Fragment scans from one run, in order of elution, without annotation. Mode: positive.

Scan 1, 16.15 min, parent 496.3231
60.0784 / 4
83.0853 / 2
86.0952 / 12
104.1065 / 85
105.1086 / 6
124.9985 / 3
184.0727 / 100
185.0742 / 8
313.2686 / 3
478.3266 / 7
478.3972 / 3
479.3114 / 3

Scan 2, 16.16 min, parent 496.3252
60.0817 / 2
86.0948 / 6
104.1073 / 77
105.1092 / 4
106.1134 / 2
107.0856 / 2
125.0024 / 3
184.0737 / 100
185.0753 / 7
255.2200 / 3
258.1070 / 4
478.3306 / 8
479.3281 / 3

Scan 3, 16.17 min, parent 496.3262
86.0981 / 3
104.1070 / 75
105.1090 / 3
184.0735 / 100
185.0760 / 7
258.1069 / 4
478.3307 / 10
479.3383 / 4

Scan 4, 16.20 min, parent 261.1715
67.0553 / 13
77.0362 / 11
79.0534 / 40
81.0702 / 37
91.0539 / 52
93.0691 / 52
95.0849 / 39
105.0687 / 63
107.0852 / 49
109.1002 / 18
117.0700 / 30
119.0859 / 56
121.1030 / 19
131.0847 / 66
133.1001 / 48
145.1007 / 100
146.1043 / 12
159.1171 / 52
160.1234 / 13
173.1308 / 16
201.1633 / 68
219.1663 / 10

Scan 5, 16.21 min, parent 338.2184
79.0539 / 11
81.0698 / 33
91.0537 / 24
93.0683 / 29
95.0853 / 38
105.0707 / 33
107.0862 / 51
109.0995 / 9
117.0690 / 14
119.0862 / 32
121.1013 / 15
131.0851 / 39
133.1010 / 35
135.1139 / 8
145.1002 / 97
146.1068 / 15
147.1173 / 11
159.1153 / 51
173.1317 / 22
201.1641 / 100
202.1689 / 16
219.1739 / 18

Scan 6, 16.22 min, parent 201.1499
67.0552 / 16
77.0394 / 16
79.0536 / 39
81.0693 / 44
91.0537 / 100
93.0704 / 63
95.0866 / 25
105.0700 / 93
107.0859 / 49
117.0697 / 51
119.0843 / 43
121.1010 / 16
130.0781 / 23
131.0860 / 56
133.1008 / 36
143.0845 / 11
144.0925 / 18
145.1007 / 98
146.1018 / 25
159.1159 / 39
160.1202 / 14
173.1330 / 12

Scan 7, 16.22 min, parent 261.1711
67.0530 / 16
79.0536 / 30
81.0696 / 28
91.0539 / 45
93.0692 / 41
95.0859 / 28
105.0696 / 56
107.0854 / 37
109.0992 / 7
117.0694 / 32
119.0842 / 34
121.1012 / 20
131.0844 / 44
133.1012 / 31
145.0998 / 100
146.1064 / 9
147.1143 / 6
159.1165 / 42
160.1192 / 7
173.1321 / 11
201.1624 / 52
202.1647 / 8

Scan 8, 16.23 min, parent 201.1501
67.0532 / 26
79.0535 / 55
81.0685 / 36
91.0537 / 100
93.0694 / 57
95.0864 / 32
105.0696 / 81
107.0846 / 46
109.0983 / 11
117.0694 / 68
119.0840 / 46
121.1008 / 12
129.0680 / 12
130.0766 / 12
131.0846 / 67
132.0888 / 12
133.1008 / 23
145.1005 / 100
146.1039 / 19
147.1139 / 13
159.1168 / 37
173.1301 / 20

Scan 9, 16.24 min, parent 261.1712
67.0538 / 14
79.0533 / 24
81.0695 / 29
91.0538 / 39
93.0693 / 45
95.0852 / 36
105.0696 / 57
107.0850 / 41
109.0996 / 9
117.0697 / 31
119.0851 / 34
121.1007 / 18
131.0849 / 45
133.1006 / 33
145.1003 / 100
146.1051 / 12
147.1157 / 7
159.1163 / 42
160.1199 / 9
173.1308 / 13
201.1628 / 60
202.1663 / 8

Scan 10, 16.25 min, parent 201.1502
67.0535 / 22
79.0534 / 45
81.0703 / 28
91.0541 / 78
92.0574 / 9
93.0695 / 38
95.0851 / 33
105.0692 / 81
107.0844 / 34
117.0696 / 45
119.0837 / 34
121.1007 / 15
129.0692 / 13
130.0743 / 13
131.0838 / 54
132.0896 / 9
133.1005 / 25
145.1003 / 100
146.1075 / 10
147.1160 / 9
159.1165 / 37
173.1326 / 9

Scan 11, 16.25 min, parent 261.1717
67.0534 / 14
79.0534 / 27
81.0690 / 30
91.0543 / 41
93.0700 / 40
95.0853 / 34
105.0693 / 53
107.0853 / 35
109.1010 / 9
117.0692 / 34
119.0854 / 33
121.1016 / 19
131.0854 / 42
133.1004 / 33
145.1004 / 100
146.1046 / 11
147.1156 / 9
159.1165 / 43
173.1333 / 10
201.1635 / 49
202.1664 / 9
219.1739 / 7

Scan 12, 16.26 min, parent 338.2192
67.0515 / 10
79.0525 / 14
81.0684 / 31
91.0526 / 28
93.0706 / 28
95.0837 / 36
105.0691 / 40
107.0851 / 42
109.1018 / 14
117.0677 / 25
119.0854 / 36
121.1007 / 19
131.0841 / 33
133.1003 / 49
135.1155 / 9
145.0999 / 95
146.1025 / 14
159.1154 / 55
173.1299 / 20
201.1637 / 100
202.1650 / 21
219.1751 / 15

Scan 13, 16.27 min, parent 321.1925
67.0522 / 8
79.0529 / 16
81.0692 / 17
91.0520 / 12
93.0691 / 22
95.0850 / 39
105.0710 / 45
107.0873 / 44
109.1007 / 12
117.0672 / 16
119.0857 / 24
121.1007 / 20
131.0829 / 45
133.1015 / 23
145.1004 / 100
146.1048 / 15
147.1148 / 13
157.1048 / 9
159.1160 / 66
160.1202 / 18
173.1311 / 22
201.1616 / 49

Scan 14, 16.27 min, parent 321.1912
79.0518 / 14
81.0706 / 11
91.0539 / 15
93.0687 / 35
95.0859 / 28
105.0682 / 41
106.0762 / 12
107.0873 / 29
109.1000 / 9
117.0702 / 18
119.0854 / 21
121.1001 / 19
131.0833 / 42
133.1009 / 23
145.0991 / 100
146.1088 / 9
147.1173 / 9
157.1014 / 6
159.1175 / 43
160.1221 / 11
173.1311 / 18
201.1618 / 51

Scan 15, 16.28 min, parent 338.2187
79.0535 / 11
81.0696 / 28
91.0546 / 16
93.0687 / 30
95.0850 / 31
96.0871 / 7
105.0705 / 39
107.0855 / 48
117.0684 / 16
119.0840 / 27
121.0991 / 19
131.0849 / 28
133.1001 / 35
145.0996 / 92
146.1026 / 14
147.1145 / 9
159.1163 / 39
160.1202 / 8
173.1305 / 19
201.1629 / 100
202.1670 / 12
219.1722 / 14

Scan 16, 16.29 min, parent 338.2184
79.0567 / 14
81.0692 / 33
91.0534 / 23
93.0691 / 43
95.0843 / 27
105.0695 / 37
107.0848 / 52
109.1002 / 10
117.0690 / 21
119.0850 / 37
121.1027 / 14
131.0853 / 34
133.1000 / 31
145.1012 / 89
146.1053 / 11
159.1196 / 35
160.1197 / 11
173.1344 / 15
174.1363 / 9
201.1622 / 100
202.1683 / 15
219.1745 / 9

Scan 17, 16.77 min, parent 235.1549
65.0406 / 11
67.0533 / 17
69.0690 / 9
77.0381 / 33
78.0410 / 5
79.0556 / 14
81.0385 / 8
81.0688 / 13
91.0542 / 100
92.0609 / 9
93.0351 / 36
93.0692 / 81
94.0731 / 5
105.0497 / 14
105.0691 / 35
109.0643 / 11
119.0483 / 11
119.0838 / 17
121.0614 / 5
133.0981 / 6
137.0591 / 9
189.1630 / 7

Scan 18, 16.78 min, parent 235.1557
65.0375 / 5
67.0545 / 14
77.0373 / 33
78.0417 / 5
79.0540 / 15
81.0706 / 9
91.0540 / 100
92.0571 / 10
93.0332 / 20
93.0695 / 51
95.0473 / 5
95.0839 / 7
105.0427 / 4
105.0699 / 22
107.0833 / 6
109.0643 / 11
119.0489 / 10
119.0848 / 18
133.0991 / 5
137.0598 / 11
138.0642 / 4
189.1874 / 4

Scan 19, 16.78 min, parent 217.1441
67.0568 / 3
77.0371 / 3
79.0537 / 3
81.0677 / 3
91.0535 / 9
103.0550 / 4
105.0689 / 38
106.0748 / 3
107.0455 / 9
117.0730 / 3
118.0836 / 2
119.0850 / 10
121.0629 / 7
121.1010 / 2
123.0771 / 2
131.0477 / 2
133.0643 / 100
134.0712 / 13
147.0801 / 22
148.0838 / 3
158.9730 / 3
162.1635 / 3

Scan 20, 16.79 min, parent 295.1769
67.0544 / 23
77.0402 / 24
79.0518 / 8
81.0702 / 13
83.0495 / 10
91.0538 / 100
92.0574 / 10
93.0331 / 26
93.0695 / 92
94.0721 / 10
105.0688 / 22
107.0833 / 8
109.0622 / 10
111.0412 / 18
119.0501 / 12
119.0851 / 26
123.0447 / 7
133.0646 / 17
133.0974 / 18
137.0594 / 85
147.0825 / 8
189.1662 / 8

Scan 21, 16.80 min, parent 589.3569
81.0677 / 4
91.0524 / 4
93.0681 / 9
95.0872 / 5
107.0851 / 5
109.1008 / 13
111.0428 / 20
119.0848 / 5
121.0645 / 14
133.0639 / 71
133.0971 / 14
134.0668 / 7
137.0586 / 100
138.0627 / 10
147.0789 / 22
151.0730 / 6
165.0879 / 9
189.1625 / 40
217.1578 / 19
235.1681 / 99
236.1705 / 19
277.1781 / 13

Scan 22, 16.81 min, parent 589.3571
93.0703 / 8
105.0692 / 5
109.0995 / 10
111.0432 / 22
119.0847 / 5
121.0623 / 11
123.1168 / 4
133.0639 / 71
134.0680 / 6
137.0587 / 100
138.0625 / 8
147.0800 / 24
151.0724 / 5
161.0972 / 5
165.0907 / 7
179.1074 / 5
189.1624 / 40
190.1670 / 5
217.1581 / 18
235.1684 / 93
236.1694 / 13
277.1780 / 11

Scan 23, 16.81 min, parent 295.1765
67.0534 / 17
77.0372 / 22
79.0551 / 12
81.0673 / 10
91.0543 / 78
93.0331 / 31
93.0701 / 88
94.0716 / 8
105.0694 / 25
107.0845 / 10
109.0643 / 12
109.0991 / 8
111.0435 / 17
119.0484 / 16
119.0845 / 20
121.0619 / 6
133.0658 / 12
133.0996 / 16
137.0594 / 100
138.0598 / 12
147.0810 / 8
189.1632 / 8

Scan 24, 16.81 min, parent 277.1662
67.0541 / 8
77.0375 / 25
79.0520 / 10
81.0695 / 6
91.0530 / 50
93.0333 / 22
93.0689 / 58
105.0689 / 44
107.0444 / 12
109.0642 / 14
109.1020 / 7
111.0427 / 11
119.0483 / 17
121.0656 / 31
133.0647 / 100
134.0674 / 10
137.0618 / 31
138.0562 / 8
147.0790 / 38
149.0247 / 9
151.0650 / 8
157.0999 / 7

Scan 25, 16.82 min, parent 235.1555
65.0379 / 7
67.0545 / 10
77.0378 / 32
79.0532 / 9
81.0695 / 8
83.0479 / 3
91.0539 / 100
92.0582 / 8
93.0335 / 23
93.0698 / 38
95.0479 / 4
95.0834 / 3
105.0438 / 5
105.0694 / 21
109.0654 / 9
119.0483 / 9
119.0852 / 11
133.0624 / 4
133.1024 / 7
137.0608 / 16
147.0794 / 3
189.1649 / 3

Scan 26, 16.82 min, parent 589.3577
91.0534 / 4
93.0710 / 7
95.0851 / 5
109.1014 / 12
111.0443 / 19
119.0847 / 6
121.0652 / 13
133.0649 / 71
134.0669 / 8
137.0586 / 99
138.0621 / 7
147.0797 / 24
147.1121 / 5
151.0750 / 5
165.0910 / 6
179.1052 / 5
189.1642 / 38
190.1698 / 5
217.1584 / 21
235.1684 / 100
236.1713 / 16
277.1779 / 13

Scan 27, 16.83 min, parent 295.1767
65.0376 / 7
67.0532 / 12
77.0372 / 27
79.0538 / 15
81.0693 / 12
91.0542 / 100
92.0563 / 7
93.0335 / 39
93.0692 / 96
105.0697 / 23
107.0863 / 8
109.0659 / 12
109.0989 / 8
111.0427 / 11
119.0482 / 23
119.0874 / 17
133.0647 / 20
133.0998 / 14
137.0591 / 91
138.0620 / 8
147.0837 / 7
189.1645 / 10

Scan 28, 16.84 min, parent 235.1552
65.0380 / 8
67.0535 / 11
77.0382 / 30
79.0536 / 9
81.0706 / 10
83.0478 / 4
91.0543 / 100
92.0589 / 6
93.0328 / 24
93.0704 / 44
94.0749 / 4
95.0478 / 3
95.0852 / 3
105.0438 / 5
105.0698 / 18
107.0861 / 4
109.0655 / 10
109.0987 / 3
119.0493 / 10
119.0856 / 13
133.0996 / 9
137.0595 / 16

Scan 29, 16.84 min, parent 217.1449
77.0370 / 3
79.0537 / 5
91.0540 / 8
93.0679 / 3
103.0598 / 2
105.0698 / 34
106.0727 / 3
107.0503 / 6
119.0847 / 9
121.0629 / 12
132.0558 / 3
133.0645 / 100
134.0669 / 10
147.0802 / 27
148.0814 / 3
161.0943 / 5

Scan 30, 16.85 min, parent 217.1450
77.0380 / 2
79.0561 / 4
91.0531 / 10
103.0535 / 3
105.0703 / 36
106.0749 / 3
107.0494 / 5
115.0496 / 3
119.0867 / 11
121.0634 / 10
132.0547 / 5
133.0647 / 100
134.0680 / 8
147.0813 / 28

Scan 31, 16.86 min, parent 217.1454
79.0541 / 5
91.0533 / 11
93.0694 / 2
103.0547 / 3
105.0691 / 39
106.0748 / 2
107.0480 / 6
117.0678 / 2
119.0831 / 6
121.0648 / 11
129.0679 / 2
131.0504 / 3
132.0553 / 5
133.0643 / 100
134.0701 / 8
147.0791 / 28
148.0819 / 3
161.0921 / 2

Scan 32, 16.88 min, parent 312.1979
67.0528 / 13
69.0685 / 6
77.0375 / 10
79.0529 / 8
81.0693 / 9
83.0467 / 6
91.0543 / 47
93.0337 / 22
93.0699 / 62
94.0769 / 7
105.0690 / 14
109.0659 / 10
109.1019 / 9
111.0436 / 16
119.0485 / 12
119.0842 / 14
133.0637 / 15
133.0984 / 12
137.0588 / 100
138.0597 / 9
189.1652 / 7
235.1696 / 6

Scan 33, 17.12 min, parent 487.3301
93.0705 / 8
109.0963 / 9
131.0866 / 9
189.1664 / 8
239.1873 / 10
243.2052 / 10
267.1972 / 10
297.1826 / 8
315.1999 / 9
339.2366 / 10
367.3343 / 12
395.3294 / 23
396.3886 / 8
398.3463 / 8
405.3315 / 11
423.3260 / 34
424.3281 / 13
441.3352 / 100
442.3435 / 45
443.3343 / 15
443.3861 / 9
469.3262 / 14

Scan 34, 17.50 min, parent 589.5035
123.1127 / 11
137.1277 / 11
179.1789 / 10
197.1594 / 11
249.2506 / 13
264.2766 / 9
307.2611 / 26
308.2682 / 10
321.2707 / 9
335.2993 / 11
349.3098 / 11
391.3554 / 10
392.3621 / 13
394.3712 / 12
405.3729 / 100
405.4582 / 20
406.3808 / 34
419.3826 / 58
420.4008 / 15
433.3912 / 9
477.4058 / 10
571.4951 / 26

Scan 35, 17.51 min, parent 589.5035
81.0661 / 7
97.1016 / 5
111.1145 / 6
151.1482 / 6
263.2639 / 7
293.2491 / 6
307.2616 / 30
321.2728 / 9
335.2922 / 7
391.3524 / 11
392.3513 / 6
393.2871 / 6
405.3725 / 100
406.3729 / 32
419.3810 / 57
419.4664 / 11
420.3935 / 18
433.4472 / 7
463.3563 / 7
491.4005 / 7
571.5079 / 11
572.5009 / 6

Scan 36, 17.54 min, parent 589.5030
81.0678 / 8
83.0843 / 9
97.0987 / 7
133.0990 / 8
149.1315 / 7
179.1781 / 10
235.2395 / 10
263.2787 / 9
293.2449 / 10
307.2639 / 25
321.2782 / 9
322.2714 / 8
335.2837 / 8
349.3108 / 11
379.2912 / 8
391.3506 / 21
405.3688 / 100
406.3782 / 30
419.3836 / 57
420.3849 / 14
433.3897 / 7
491.4108 / 9

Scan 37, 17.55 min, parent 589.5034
81.0686 / 13
83.0864 / 6
85.0982 / 7
165.1557 / 6
179.1800 / 7
249.2592 / 7
277.2885 / 7
293.2442 / 7
295.2567 / 13
307.2638 / 32
308.2685 / 8
321.2868 / 10
322.2826 / 6
335.2850 / 10
349.3171 / 8
391.3558 / 6
405.3664 / 100
406.3751 / 19
419.3860 / 63
420.3839 / 14
420.4264 / 13
571.5020 / 8

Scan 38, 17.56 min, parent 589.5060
111.1163 / 8
171.1346 / 16
181.2189 / 9
183.1429 / 9
277.2797 / 14
295.2514 / 10
307.2589 / 46
318.3112 / 9
321.2846 / 12
322.2801 / 9
349.3077 / 8
379.2657 / 9
391.3512 / 13
391.4068 / 11
393.3083 / 8
405.3713 / 100
406.3731 / 36
406.4347 / 16
419.3871 / 41
420.3973 / 34
433.3969 / 10
571.5164 / 14

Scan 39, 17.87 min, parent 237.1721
67.0547 / 27
69.0685 / 24
77.0388 / 43
79.0532 / 48
81.0702 / 42
82.0735 / 8
83.0830 / 10
91.0524 / 56
93.0693 / 100
95.0486 / 10
95.0868 / 31
97.0663 / 15
97.1014 / 7
105.0720 / 7
107.0476 / 9
107.0861 / 36
109.0986 / 10
111.0413 / 9
111.0783 / 22
121.0640 / 54
121.0938 / 13
135.1124 / 10

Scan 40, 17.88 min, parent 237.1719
67.0529 / 19
69.0690 / 22
77.0390 / 17
79.0535 / 34
80.0558 / 4
81.0686 / 38
91.0544 / 37
93.0690 / 100
94.0728 / 9
95.0465 / 6
95.0847 / 28
97.0622 / 13
105.0688 / 6
107.0483 / 5
107.0850 / 20
109.1004 / 5
111.0814 / 17
117.0746 / 4
121.0638 / 38
121.1034 / 10
122.0672 / 4
135.1145 / 10

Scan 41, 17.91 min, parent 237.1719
67.0541 / 25
69.0693 / 28
77.0383 / 17
79.0534 / 37
81.0690 / 42
83.0477 / 5
83.0837 / 7
91.0538 / 40
93.0694 / 100
94.0726 / 8
95.0493 / 5
95.0849 / 38
97.0635 / 13
97.1001 / 5
105.0708 / 8
107.0845 / 38
108.0874 / 5
109.0994 / 11
111.0804 / 20
121.0645 / 41
121.1011 / 14
135.1193 / 5

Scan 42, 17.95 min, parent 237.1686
65.0362 / 4
67.0538 / 16
69.0696 / 21
71.0492 / 4
77.0372 / 22
79.0535 / 32
81.0700 / 36
82.0726 / 5
83.0854 / 6
91.0536 / 35
93.0695 / 100
95.0849 / 27
97.0629 / 10
105.0680 / 4
107.0459 / 4
107.0847 / 26
109.0997 / 5
111.0791 / 16
121.0636 / 31
121.1008 / 7
125.0602 / 4
135.1180 / 5

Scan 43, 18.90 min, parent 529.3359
163.1452 / 14
229.1940 / 14
267.2091 / 24
279.2108 / 16
281.1939 / 17
293.1919 / 15
299.1937 / 21
307.2038 / 16
311.2041 / 14
325.2063 / 16
377.3228 / 35
378.3157 / 16
379.3315 / 18
405.3149 / 30
407.3303 / 16
423.3236 / 100
424.3289 / 37
425.3469 / 13
426.3430 / 16
451.3205 / 48
452.3217 / 30
487.3397 / 15

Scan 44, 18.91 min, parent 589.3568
163.1479 / 7
267.2056 / 8
281.2194 / 10
299.1964 / 7
307.2093 / 8
313.2217 / 9
325.2208 / 9
377.3167 / 32
378.3168 / 7
379.3388 / 20
380.3371 / 10
405.3102 / 21
407.3280 / 7
423.3252 / 100
424.3202 / 39
425.3370 / 21
433.3143 / 9
451.3180 / 43
451.3999 / 10
452.3277 / 23
469.3280 / 30
470.3364 / 11

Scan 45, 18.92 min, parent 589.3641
109.1040 / 6
163.1457 / 7
241.1937 / 7
267.2084 / 18
279.2084 / 6
281.2276 / 11
313.2236 / 7
325.2070 / 8
377.3168 / 20
378.3208 / 11
379.3346 / 15
380.3376 / 7
405.3087 / 15
407.3425 / 9
423.3254 / 100
424.3294 / 26
425.3352 / 23
426.3435 / 7
433.3100 / 14
451.3203 / 49
452.3276 / 17
469.3278 / 30

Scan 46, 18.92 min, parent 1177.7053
265.1674 / 4
379.3381 / 4
423.3247 / 25
424.3343 / 12
424.3914 / 5
425.3371 / 13
426.3347 / 5
441.3188 / 4
451.3140 / 26
452.3220 / 9
453.3168 / 4
469.3361 / 100
470.3373 / 20
470.4257 / 4
471.3307 / 4
487.3441 / 6
511.3227 / 6
512.3665 / 4
529.3563 / 44
530.3553 / 13
589.3607 / 6
589.4357 / 6

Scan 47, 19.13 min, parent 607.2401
266.3173 / 5
313.2802 / 5
326.1627 / 6
405.3054 / 4
439.3379 / 6
555.3273 / 5
592.7456 / 4
607.2476 / 100

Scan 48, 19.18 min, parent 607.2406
129.0766 / 3
245.1861 / 3
547.2399 / 5
607.2473 / 100

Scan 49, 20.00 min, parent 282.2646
67.0532 / 28
69.0693 / 100
71.0866 / 23
72.0800 / 12
79.0526 / 14
81.0696 / 25
83.0502 / 10
83.0853 / 66
86.0606 / 33
93.0701 / 17
95.0851 / 38
97.0651 / 21
97.1012 / 60
100.0760 / 46
107.0858 / 16
109.0991 / 18
111.0803 / 26
111.1147 / 33
114.0913 / 26
121.1004 / 35
128.1029 / 12
135.1167 / 23

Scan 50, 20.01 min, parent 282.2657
67.0536 / 15
69.0694 / 81
71.0834 / 37
72.0791 / 14
79.0522 / 14
81.0680 / 29
83.0847 / 100
85.1014 / 16
86.0602 / 21
93.0700 / 21
95.0848 / 31
97.0649 / 28
97.1002 / 70
100.0755 / 33
107.0831 / 25
109.1017 / 13
111.0787 / 24
111.1161 / 19
114.0903 / 22
121.1009 / 24
135.1150 / 15
149.1311 / 21

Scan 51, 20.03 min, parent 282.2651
67.0530 / 16
69.0687 / 100
71.0856 / 28
79.0565 / 15
81.0686 / 32
83.0840 / 100
84.0897 / 12
85.1005 / 14
86.0620 / 20
93.0688 / 22
95.0857 / 37
97.0642 / 28
97.0991 / 81
100.0748 / 45
107.0837 / 19
109.0998 / 21
111.0799 / 30
111.1155 / 22
114.0908 / 31
121.1000 / 28
135.1164 / 21
149.1291 / 16

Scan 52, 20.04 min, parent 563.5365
95.0507 / 7
105.0725 / 5
135.1140 / 6
245.1682 / 6
247.2449 / 7
265.2501 / 11
282.2772 / 100
283.2852 / 22
343.1992 / 6

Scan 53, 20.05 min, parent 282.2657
67.0537 / 12
69.0693 / 100
71.0841 / 40
81.0680 / 39
83.0838 / 87
85.1005 / 16
86.0621 / 14
93.0695 / 24
95.0850 / 35
97.0644 / 25
97.1002 / 78
98.1020 / 10
100.0759 / 42
107.0848 / 29
109.0988 / 30
111.0801 / 20
111.1162 / 24
114.0896 / 31
121.0988 / 20
125.0955 / 15
128.1067 / 11
135.1190 / 19

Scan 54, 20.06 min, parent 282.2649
67.0535 / 15
69.0697 / 100
71.0845 / 29
81.0689 / 33
83.0853 / 93
85.0996 / 18
86.0595 / 14
93.0687 / 40
95.0859 / 38
97.0633 / 19
97.1002 / 91
100.0755 / 52
107.0858 / 16
109.1012 / 17
111.0782 / 14
111.1147 / 15
114.0926 / 23
121.0985 / 27
125.0984 / 19
128.1051 / 16
135.1145 / 27
139.1110 / 12

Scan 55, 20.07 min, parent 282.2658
67.0538 / 15
69.0688 / 80
71.0845 / 40
79.0537 / 18
81.0692 / 26
83.0852 / 100
85.0999 / 11
86.0587 / 16
93.0695 / 23
95.0843 / 42
97.0647 / 19
97.1006 / 67
100.0756 / 26
107.0855 / 18
109.0991 / 13
111.0779 / 23
111.1167 / 22
114.0916 / 21
121.1003 / 29
125.0924 / 17
135.1159 / 27
139.1093 / 16

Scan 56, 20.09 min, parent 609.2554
608.7542 / 6
609.2728 / 100

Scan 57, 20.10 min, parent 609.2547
355.1664 / 56
559.2236 / 54
591.2377 / 52
591.2923 / 100
592.2348 / 66

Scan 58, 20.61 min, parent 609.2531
591.2532 / 100
592.2679 / 45
607.4373 / 48

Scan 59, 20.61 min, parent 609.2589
549.2326 / 5
551.3427 / 4
559.2258 / 4
585.3907 / 4
591.2676 / 16
592.2759 / 7
609.2598 / 100

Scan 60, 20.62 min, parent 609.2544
425.2448 / 25
531.2388 / 30
591.2545 / 100
592.2602 / 63

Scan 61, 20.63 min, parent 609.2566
432.1857 / 22
560.2631 / 22
591.2540 / 100
592.2469 / 56

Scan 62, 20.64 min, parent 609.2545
201.1256 / 14
531.2441 / 21
550.2614 / 14
559.2440 / 32
568.3862 / 14
591.2571 / 100
592.2640 / 61

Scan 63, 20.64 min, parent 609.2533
531.2549 / 16
531.3370 / 14
549.2228 / 12
591.2628 / 100
591.3972 / 27
591.4786 / 15
592.2585 / 38

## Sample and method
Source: Eremophila oppositifolia
Instrument: micrOTOF-Q II
Study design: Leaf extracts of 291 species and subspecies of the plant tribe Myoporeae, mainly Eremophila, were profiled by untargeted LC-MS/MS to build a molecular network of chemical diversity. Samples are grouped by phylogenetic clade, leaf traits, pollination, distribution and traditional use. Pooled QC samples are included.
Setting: eremean
Phylogenetic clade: h
Material: leaf extract
Title: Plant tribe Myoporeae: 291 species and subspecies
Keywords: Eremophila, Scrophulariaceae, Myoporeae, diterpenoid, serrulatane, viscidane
